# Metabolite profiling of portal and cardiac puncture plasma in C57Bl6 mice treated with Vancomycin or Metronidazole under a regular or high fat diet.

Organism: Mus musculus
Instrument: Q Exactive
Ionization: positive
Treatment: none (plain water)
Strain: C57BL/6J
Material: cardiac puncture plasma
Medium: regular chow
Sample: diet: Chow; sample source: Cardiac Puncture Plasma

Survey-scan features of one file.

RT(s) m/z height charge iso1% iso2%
337 771.564 2.2e5 1 59 -
337 700.521 6.3e5 1 43 -
337 745.492 3.4e5 1 51 -
337 756.579 2.6e5 1 38 -
338 164.073 2.7e5 - - -
338 307.163 2.2e5 1 21 -
338 100.075 2.2e5 - - -
338 276.068 9.3e5 1 12 5
338 758.597 4.6e5 1 53 -
338 155.080 2.2e5 - - -
338 742.531 2.2e6 1 45 -
338 74.096 1.9e6 - - -
338 173.091 7.5e5 - - -
338 393.308 2.0e5 1 24 -
339 185.127 5.1e5 1 9 -
339 366.289 7.6e5 1 24 33
339 730.567 1.1e6 - - -
339 80.024 9.8e5 - - -
340 731.571 5.1e5 - - -
340 80.024 9.4e5 - - -
340 714.500 2.4e5 1 43 -
341 74.096 2.1e6 - - -
341 226.142 7.0e5 1 14 -
341 732.582 3.9e5 1 48 11
341 428.186 3.6e5 1 22 -
341 348.323 2.7e5 1 27 -
341 270.313 5.6e5 1 23 -
341 677.241 4.2e5 1 35 -
341 571.425 2.6e5 2 78 -
341 80.024 1.0e6 1 12 -
341 702.536 3.4e5 1 48 -
341 342.137 2.5e5 - - -
341 704.552 1.8e5 1 50 -
342 81.016 2.3e6 - - -
342 74.096 2.3e6 - - -
342 130.158 1.1e6 - - -
342 80.024 9.7e5 1 12 -
342 184.143 1.9e5 - - -
342 79.022 7.1e5 - - -
343 340.354 2.0e6 1 24 2
343 254.158 3.6e5 1 13 -
344 74.096 2.5e6 - - -
344 130.158 1.4e6 - - -
344 496.204 3.5e5 - - -
344 469.441 2.4e5 - - -
344 262.178 3.9e5 1 18 -
344 374.339 5.8e5 1 28 -
344 361.271 2.5e5 1 26 -
344 468.438 8.0e5 - - -
345 231.082 2.2e5 - - -
345 157.060 1.1e6 1 7 -
345 335.092 2.9e5 1 15 -
346 256.298 2.8e5 1 17 -
346 214.084 2.1e5 - - -
346 242.282 1.9e5 1 15 -
347 130.158 2.3e6 - - -
347 314.339 2.3e5 - - -
348 440.407 1.5e6 1 31 5
348 346.307 2.3e6 1 23 2
348 312.323 4.6e5 1 23 -
348 74.096 2.7e6 - - -
348 258.106 6.3e5 1 13 -
348 140.081 2.2e5 - - -
348 286.308 2.0e5 1 24 -
348 280.088 2.0e5 - - -
348 342.137 1.8e5 - - -
348 173.091 1.4e6 - - -
348 516.191 1.3e6 1 25 -
348 112.050 6.6e5 1 8 -
348 122.096 3.7e5 - - -
348 139.049 3.6e5 - - -
349 155.081 3.0e5 - - -
349 228.267 2.3e6 1 16 2
349 259.200 3.8e5 - - -
349 214.252 2.6e5 - - -
349 80.024 8.8e5 - - -
349 342.370 1.1e6 1 25 4
349 162.075 6.5e5 1 6 -
349 593.438 2.9e5 2 56 -
349 132.076 2.6e5 - - -
349 180.085 2.2e5 - - -
350 340.391 8.0e5 1 26 4
350 342.137 3.9e5 - - -
350 364.118 2.2e5 - - -
350 388.251 1.5e6 1 17 4
350 136.042 4.4e5 - - -
350 372.240 2.4e5 - - -
350 358.225 2.1e5 1 26 -
351 188.053 3.5e5 1 7 -
351 376.354 1.9e5 - - -
352 214.084 2.8e5 - - -
352 139.049 2.7e6 1 6 -
352 258.277 7.0e5 1 20 -
352 272.256 2.9e5 1 19 -
352 245.184 1.3e6 1 13 -
352 337.209 2.0e5 1 20 -
353 312.360 7.6e5 1 23 -
353 472.272 5.7e5 - - -
353 173.077 2.5e5 - - -
353 211.043 2.3e5 - - -
